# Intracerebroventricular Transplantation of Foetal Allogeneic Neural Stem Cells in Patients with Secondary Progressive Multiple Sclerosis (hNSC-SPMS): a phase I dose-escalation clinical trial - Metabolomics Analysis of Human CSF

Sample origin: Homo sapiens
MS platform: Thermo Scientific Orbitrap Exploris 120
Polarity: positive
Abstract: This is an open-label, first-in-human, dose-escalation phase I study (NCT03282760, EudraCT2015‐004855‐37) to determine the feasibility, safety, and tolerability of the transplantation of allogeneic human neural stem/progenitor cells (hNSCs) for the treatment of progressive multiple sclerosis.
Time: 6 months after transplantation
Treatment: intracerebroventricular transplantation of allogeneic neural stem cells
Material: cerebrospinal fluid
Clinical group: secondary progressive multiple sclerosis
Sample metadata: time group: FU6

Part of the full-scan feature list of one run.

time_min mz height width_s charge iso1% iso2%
0.36 187.9596 6.5e4 19 - - -
0.37 183.9885 5.2e4 13 - - -
0.38 99.0139 3.3e5 5 - - -
0.39 110.5219 1.2e5 6 - - -
0.40 112.5198 6.5e4 15 - - -
0.43 204.9668 1.3e5 25 - - -
0.43 174.9766 4.7e4 24 - - -
0.44 283.3703 4.4e4 6 - - -
0.44 101.0117 6.4e4 3 - - -
0.46 99.0138 3.7e5 2 - - -
0.48 110.5219 8.0e4 4 - - -
0.49 169.9773 5.0e4 25 - - -
0.50 99.0139 3.1e5 2 - - -
0.50 128.9509 9.7e4 23 - - -
0.50 184.9609 8.9e4 24 - - -
0.51 199.9879 3.9e5 25 - - -
0.51 230.9825 4.1e4 26 - - -
0.51 217.0032 5.4e4 21 - - -
0.53 536.1660 3.9e4 18 - - -
0.53 112.5197 5.4e4 3 - - -
0.54 120.0269 4.0e4 15 - - -
0.55 258.8865 5.5e4 22 - - -
0.55 90.0085 1.8e5 8 - - -
0.56 110.5219 8.2e4 2 - - -
0.56 159.9618 9.2e4 24 - - -
0.58 233.6179 2.7e5 2 2 35 -
0.58 143.9958 9.5e4 1 - - -
0.59 82.0395 3.6e5 3 - - -
0.59 80.5319 1.6e5 1 - - -
0.59 476.3217 8.5e4 2 - - -
0.59 103.0533 6.1e5 2 - - -
0.59 97.0533 3.9e5 2 - - -
0.59 243.0536 3.5e5 2 2 30 -
0.59 257.9772 2.4e5 2 - - -
0.59 99.5313 2.1e5 2 - - -
0.59 110.5417 1.4e5 2 - - -
0.59 92.5399 1.4e5 2 - - -
0.59 99.0423 1.3e5 2 - - -
0.59 88.0233 1.2e5 2 - - -
0.59 216.9506 1.0e5 2 - - -
0.59 208.0455 1.0e5 2 - - -
0.59 299.9638 9.7e4 2 - - -
0.59 285.0787 9.5e4 2 - - -
0.59 112.0558 8.6e4 1 - - -
0.59 276.9477 8.5e4 2 - - -
0.59 281.5616 8.3e4 2 - - -
0.59 188.9857 7.6e4 1 - - -
0.59 242.9514 7.5e4 2 - - -
0.59 104.5416 7.4e4 2 - - -
0.60 118.0864 5.6e5 2 - - -
0.60 239.9666 4.6e5 2 - - -
0.60 255.9390 4.4e5 2 - - -
0.60 156.0506 3.4e5 2 - - -
0.60 143.9969 3.4e5 1 - - -
0.60 84.0445 3.1e5 3 - - -
0.60 218.1570 3.0e5 3 2 32 -
0.60 219.9844 2.9e5 2 - - -
0.60 91.0277 2.6e5 2 - - -
0.60 109.5608 2.6e5 2 - - -
0.60 98.0346 2.5e5 2 - - -
0.60 182.9623 2.0e5 2 - - -
0.60 242.9951 2.0e5 1 - - -
0.60 107.0398 1.9e5 1 - - -
0.60 270.0310 1.9e5 2 - - -
0.60 165.0509 1.9e5 2 - - -
0.60 103.5607 1.9e5 2 - - -
0.60 355.9800 1.5e5 2 - - -
0.60 84.9598 1.4e5 2 - - -
0.60 284.5801 1.3e5 2 - - -
0.60 78.0370 1.3e5 2 - - -
0.60 87.5343 1.2e5 2 - - -
0.60 186.4829 1.1e5 1 - - -
0.60 118.0501 1.0e5 3 - - -
0.60 114.5585 1.0e5 3 - - -
0.60 143.0339 9.7e4 2 - - -
0.60 239.0163 9.6e4 2 - - -
0.60 221.6179 9.4e4 2 - - -
0.60 193.0457 8.3e4 1 - - -
0.60 99.0443 7.2e4 2 - - -
0.60 139.5273 7.2e5 2 - - -
0.60 261.0055 5.5e5 2 - - -
0.60 167.0128 5.3e5 2 - - -
0.60 284.0214 4.8e5 2 1 25 23
0.60 309.9745 4.5e5 2 - - -
0.60 200.9729 4.0e5 2 - - -
0.60 80.0344 3.7e5 1 - - -
0.60 423.9550 3.5e5 2 - - -
0.60 103.5426 3.5e5 2 - - -
0.60 147.0251 3.3e5 2 - - -
0.60 84.0345 3.2e5 2 - - -
0.60 220.9812 3.1e5 2 - - -
0.60 119.0141 2.9e5 2 - - -
0.60 282.0309 2.7e5 2 - - -
0.60 152.0324 2.7e5 2 - - -
0.60 130.5220 2.7e5 2 - - -
0.60 242.6233 2.3e5 2 2 47 -
0.60 140.5261 2.3e5 2 - - -
0.60 337.9695 2.2e5 2 - - -
0.60 134.0450 2.2e5 2 - - -
0.60 400.9389 2.2e5 2 - - -
0.60 128.5198 2.2e5 2 - - -
0.60 76.0394 2.2e5 2 - - -
0.60 424.9562 2.1e5 2 - - -
0.60 142.0349 2.0e5 2 - - -
0.60 103.0506 1.9e5 2 - - -
0.60 172.0454 1.9e5 2 - - -
0.60 262.0064 1.8e5 2 - - -
0.60 425.9526 1.7e5 2 - - -
0.60 310.9754 1.7e5 2 - - -
0.60 231.0349 1.6e5 2 - - -
0.60 263.0030 1.6e5 2 - - -
0.60 246.9444 1.6e5 2 - - -
0.60 385.8756 1.5e5 2 - - -
0.60 311.9718 1.5e5 2 - - -
0.60 202.9707 1.5e5 2 - - -
0.60 174.0247 1.4e5 2 - - -
0.60 140.0557 1.4e5 2 - - -
0.60 471.2078 1.3e5 2 - - -
0.60 104.0534 1.3e5 2 - - -
0.60 260.0102 1.3e5 2 - - -
0.60 105.0034 1.2e5 1 - - -
0.60 270.9458 1.2e5 2 - - -
0.60 273.9496 1.1e5 2 - - -
0.60 114.0220 1.1e5 2 - - -
0.60 283.0315 1.0e5 2 - - -
0.60 327.9850 9.7e4 1 - - -
0.60 113.0398 9.2e4 2 - - -
0.60 90.0467 9.0e4 2 - - -
0.60 232.1726 8.9e4 2 - - -
0.60 296.9655 8.8e4 2 - - -
0.60 368.1555 8.2e4 2 - - -
0.60 356.9811 8.1e4 2 - - -
0.60 157.0514 7.7e4 2 - - -
0.60 234.9612 7.2e4 2 - - -
0.60 227.9841 7.1e4 2 - - -
0.61 224.9897 7.8e5 2 - - -
0.61 168.0506 7.0e5 2 - - -
0.61 119.0857 4.9e5 3 - - -
0.61 280.0630 4.7e5 2 2 53 -
0.61 97.5517 4.5e5 2 - - -
0.61 85.0449 4.4e5 2 - - -
0.61 75.0322 4.1e5 2 - - -
0.61 118.0351 3.9e5 2 - - -
0.61 93.0389 3.4e5 2 - - -
0.61 103.5482 2.8e5 2 - - -
0.61 108.0733 2.8e5 1 - - -
0.61 317.0725 2.7e5 2 2 54 -
0.61 245.9948 2.6e5 2 - - -
0.61 140.0277 2.3e5 1 - - -
0.61 92.5407 2.1e5 2 - - -
0.61 284.0801 2.0e5 2 - - -
0.61 281.0616 2.0e5 2 - - -
0.61 90.0454 1.6e5 2 - - -
0.61 86.9928 1.4e5 2 - - -
0.61 195.0616 1.4e5 3 - - -
0.61 227.9444 1.3e5 2 - - -
0.61 340.9167 1.3e5 2 - - -
0.61 122.5371 1.2e5 2 - - -
0.61 283.0263 1.1e5 2 - - -
0.61 201.9737 1.0e5 2 - - -
0.61 72.5295 9.4e4 2 - - -
0.61 354.0818 9.1e4 2 - - -
0.61 177.0507 8.9e4 1 - - -
0.61 288.0236 7.1e4 2 - - -
0.61 221.9308 7.0e4 2 - - -
0.61 244.9468 6.6e5 3 - - -
0.61 71.5307 5.6e5 2 - - -
0.61 95.5457 3.4e5 3 - - -
0.61 156.0141 2.9e5 2 - - -
0.61 80.5321 2.6e5 1 - - -
0.61 164.0669 1.8e5 2 - - -
0.61 170.0465 1.7e5 2 - - -
0.61 287.9592 1.6e5 2 - - -
0.61 286.0259 1.5e5 2 - - -
0.61 402.9364 1.5e5 2 - - -
0.61 249.9256 1.1e5 2 - - -
0.61 90.0551 9.4e4 2 - - -
0.61 395.9602 9.1e4 2 - - -
0.61 111.5582 7.9e4 2 - - -
0.61 131.9037 7.4e4 3 - - -
0.62 286.9585 4.3e5 2 - - -
0.62 325.0887 3.7e5 1 - - -
0.62 121.0649 3.2e5 3 - - -
0.62 133.0972 2.9e5 2 - - -
0.62 130.0864 2.8e5 2 - - -
0.62 203.0811 2.3e5 3 - - -
0.62 288.9560 1.7e5 2 - - -
0.62 268.9480 1.7e5 2 - - -
0.62 101.0963 1.4e5 2 - - -
0.62 304.9691 1.3e5 2 - - -
0.62 401.9400 1.3e5 2 - - -
0.62 426.9537 1.2e5 2 - - -
0.62 116.0708 1.2e5 2 - - -
0.62 156.0768 3.9e5 3 - - -
0.62 146.1652 3.1e5 3 - - -
0.62 87.0806 1.8e5 3 - - -
0.62 291.9765 6.5e5 1 - - -
0.62 140.0683 6.3e5 2 - - -
0.62 404.9229 5.6e5 1 1 34 -
0.62 472.9103 4.9e5 1 - - -
